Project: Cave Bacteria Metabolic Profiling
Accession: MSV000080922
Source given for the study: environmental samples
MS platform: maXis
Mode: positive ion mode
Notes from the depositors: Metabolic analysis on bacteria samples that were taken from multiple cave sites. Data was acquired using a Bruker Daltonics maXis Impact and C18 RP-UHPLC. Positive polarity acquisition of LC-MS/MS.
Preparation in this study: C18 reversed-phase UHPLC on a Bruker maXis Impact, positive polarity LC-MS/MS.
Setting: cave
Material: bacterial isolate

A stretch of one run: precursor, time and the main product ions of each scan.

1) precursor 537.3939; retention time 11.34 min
peaks <- data.frame(moz = c(109.095, 117.960, 133.083, 149.031, 173.035, 183.062, 209.069, 229.061, 233.082, 235.093, 237.154, 241.271, 250.172, 253.219, 255.038, 273.262, 301.134, 301.207, 303.185, 309.279, 314.224, 327.222, 337.807, 344.950, 369.200, 371.182, 373.236, 376.068, 379.007, 398.270, 401.262, 427.125, 464.307, 535.322, 535.375, 537.394),
  rel = c(5, 4, 5, 6, 4, 5, 4, 6, 4, 4, 4, 4, 4, 4, 4, 4, 5, 5, 4, 4, 4, 6, 4, 4, 4, 4, 5, 4, 4, 4, 5, 4, 4, 28, 4, 100))

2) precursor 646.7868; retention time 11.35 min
peaks <- data.frame(moz = c(97.069, 117.092, 118.093, 124.084, 157.107, 176.794, 177.051, 184.979, 234.179, 249.073, 255.152, 327.231, 331.201, 343.220, 351.221, 389.252, 390.263, 429.284, 438.786, 439.287, 445.279, 447.296, 467.307, 496.332, 496.833, 497.832, 505.330, 506.333, 554.896, 563.376, 564.382, 583.881, 621.417),
  rel = c(46, 94, 40, 40, 43, 46, 41, 39, 45, 46, 87, 68, 69, 50, 47, 100, 58, 63, 50, 65, 50, 97, 57, 72, 40, 52, 94, 60, 40, 46, 41, 40, 48))

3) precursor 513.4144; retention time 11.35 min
peaks <- data.frame(moz = c(97.102, 101.069, 115.941, 116.121, 128.032, 158.960, 171.085, 174.019, 174.938, 181.951, 199.100, 211.097, 218.115, 225.158, 228.246, 232.079, 240.007, 255.975, 256.262, 257.275, 261.129, 283.265, 287.169, 288.951, 311.148, 325.066, 326.401, 341.199, 345.197, 349.060, 352.287, 367.186, 379.805, 426.099, 475.336, 513.415),
  rel = c(9, 7, 8, 6, 6, 8, 6, 7, 7, 10, 6, 7, 7, 8, 10, 8, 7, 6, 44, 10, 7, 30, 7, 6, 9, 9, 8, 8, 7, 9, 7, 9, 6, 6, 7, 100))

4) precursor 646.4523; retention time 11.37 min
peaks <- data.frame(moz = c(87.046, 117.088, 175.132, 180.957, 273.185, 302.206, 331.222, 345.201, 351.228, 351.734, 371.239, 380.747, 381.244, 389.250, 409.771, 438.290, 438.790, 447.294, 448.295, 467.305, 468.319, 496.344, 496.835, 503.320, 505.344, 506.340, 525.837, 554.372, 563.373, 564.373, 617.814, 621.423),
  rel = c(36, 82, 45, 36, 58, 38, 38, 42, 48, 36, 40, 48, 50, 100, 35, 86, 47, 85, 53, 50, 49, 44, 54, 39, 79, 39, 38, 36, 46, 41, 41, 94))

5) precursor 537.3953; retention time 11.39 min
peaks <- data.frame(moz = c(85.101, 90.973, 109.112, 145.011, 152.153, 158.019, 162.914, 163.145, 175.017, 186.006, 188.036, 192.152, 194.119, 211.037, 231.144, 258.107, 261.137, 271.121, 284.297, 298.884, 301.215, 316.338, 328.224, 354.810, 369.216, 370.208, 371.177, 389.171, 419.657, 426.809, 440.832, 489.108, 489.798, 493.249, 535.322, 537.395),
  rel = c(2, 2, 2, 2, 2, 2, 2, 2, 4, 2, 2, 2, 2, 2, 2, 2, 2, 2, 2, 2, 2, 2, 2, 2, 2, 2, 2, 2, 2, 2, 2, 2, 2, 2, 11, 100))

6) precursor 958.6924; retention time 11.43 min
peaks <- data.frame(moz = c(117.091, 157.122, 158.124, 175.135, 177.117, 186.128, 215.172, 233.176, 244.170, 273.184, 291.213, 293.200, 302.211, 302.714, 331.216, 387.231, 389.256, 445.286, 447.289, 448.304, 505.336, 546.368, 563.378, 564.376, 592.419, 621.418, 679.458, 680.448, 737.513, 738.513, 796.550, 853.583, 854.601, 855.627, 856.595, 952.795),
  rel = c(74, 100, 28, 65, 32, 32, 27, 44, 30, 26, 32, 29, 59, 25, 33, 26, 66, 27, 44, 54, 47, 34, 68, 37, 28, 37, 37, 44, 90, 30, 30, 49, 34, 27, 26, 33))

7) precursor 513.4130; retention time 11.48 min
peaks <- data.frame(moz = c(99.092, 118.089, 121.100, 130.162, 149.135, 160.010, 165.106, 177.096, 179.138, 184.896, 201.108, 206.017, 211.077, 225.104, 228.222, 232.946, 237.035, 256.261, 257.271, 274.277, 283.266, 284.270, 285.854, 310.077, 311.296, 321.247, 327.229, 345.202, 355.256, 373.237, 377.817, 399.147, 443.256, 445.061, 511.374, 513.413),
  rel = c(10, 7, 9, 7, 7, 7, 8, 8, 7, 7, 7, 8, 7, 7, 9, 7, 8, 43, 7, 8, 16, 15, 7, 7, 7, 8, 13, 8, 7, 8, 9, 10, 10, 7, 8, 100))

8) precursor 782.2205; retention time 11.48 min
peaks <- data.frame(moz = c(90.977, 157.103, 167.138, 173.161, 215.143, 244.166, 331.207, 342.220, 373.236, 380.249, 400.260, 409.268, 409.773, 438.283, 438.796, 445.283, 447.296, 466.795, 467.309, 468.317, 496.330, 496.831, 525.352, 525.853, 526.348, 554.876, 563.375, 583.898, 584.397, 603.933, 621.412, 758.332),
  rel = c(25, 42, 27, 37, 39, 27, 28, 27, 30, 45, 38, 100, 45, 58, 48, 59, 60, 32, 37, 27, 49, 58, 44, 40, 31, 44, 29, 34, 34, 29, 26, 32))

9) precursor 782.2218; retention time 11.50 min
peaks <- data.frame(moz = c(87.050, 90.981, 117.092, 255.158, 313.699, 351.229, 373.231, 380.243, 380.747, 389.248, 409.265, 409.777, 438.285, 438.799, 466.295, 467.308, 467.818, 468.307, 495.324, 496.333, 496.834, 505.338, 505.383, 525.355, 546.369, 563.373, 614.612, 621.422, 641.938, 680.449, 728.997),
  rel = c(30, 36, 39, 46, 43, 30, 31, 64, 41, 74, 49, 33, 58, 43, 50, 57, 39, 28, 39, 100, 48, 42, 29, 46, 30, 71, 28, 35, 37, 35, 50))

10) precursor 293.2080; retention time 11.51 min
peaks <- data.frame(moz = c(76.934, 98.964, 100.957, 115.964, 116.979, 117.961, 118.966, 119.958, 121.100, 128.061, 128.967, 133.106, 133.973, 135.972, 137.965, 146.109, 147.958, 150.130, 158.967, 169.994, 185.042, 195.095, 195.121, 209.138, 211.945, 218.015, 229.954, 233.185, 237.957, 251.115, 266.149, 278.127, 279.112, 291.166, 291.218, 291.269),
  rel = c(8, 7, 8, 100, 8, 36, 19, 16, 7, 7, 8, 8, 14, 8, 6, 6, 8, 8, 8, 6, 6, 7, 8, 9, 6, 9, 15, 7, 8, 7, 7, 7, 7, 6, 8, 7))

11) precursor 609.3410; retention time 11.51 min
peaks <- data.frame(moz = c(123.940, 132.984, 181.035, 194.119, 197.982, 204.107, 218.086, 218.894, 218.926, 219.170, 231.030, 237.112, 239.151, 258.149, 258.273, 269.069, 287.135, 292.037, 301.136, 305.053, 305.185, 315.185, 319.269, 327.223, 337.008, 339.153, 366.124, 371.250, 379.189, 380.189, 401.219, 439.180, 466.322, 485.409, 606.439, 609.339),
  rel = c(11, 8, 10, 9, 10, 10, 10, 9, 8, 8, 11, 9, 11, 8, 8, 9, 13, 10, 9, 8, 10, 9, 10, 18, 15, 9, 11, 13, 11, 13, 10, 10, 10, 9, 10, 100))

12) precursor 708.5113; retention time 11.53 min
peaks <- data.frame(moz = c(161.082, 163.120, 165.095, 211.132, 225.080, 241.052, 292.231, 303.095, 305.119, 314.213, 323.177, 383.134, 393.015, 429.244, 438.198, 439.208, 440.202, 449.833, 495.268, 495.368, 496.267, 538.498, 551.329, 552.335, 553.335, 564.510, 607.392, 608.393, 609.149, 609.396, 645.327, 663.455, 664.459, 665.459, 705.478, 706.485),
  rel = c(5, 6, 5, 5, 5, 5, 6, 6, 6, 5, 7, 7, 6, 5, 6, 23, 5, 5, 57, 7, 36, 8, 100, 38, 19, 6, 90, 41, 5, 19, 5, 66, 40, 15, 9, 10))
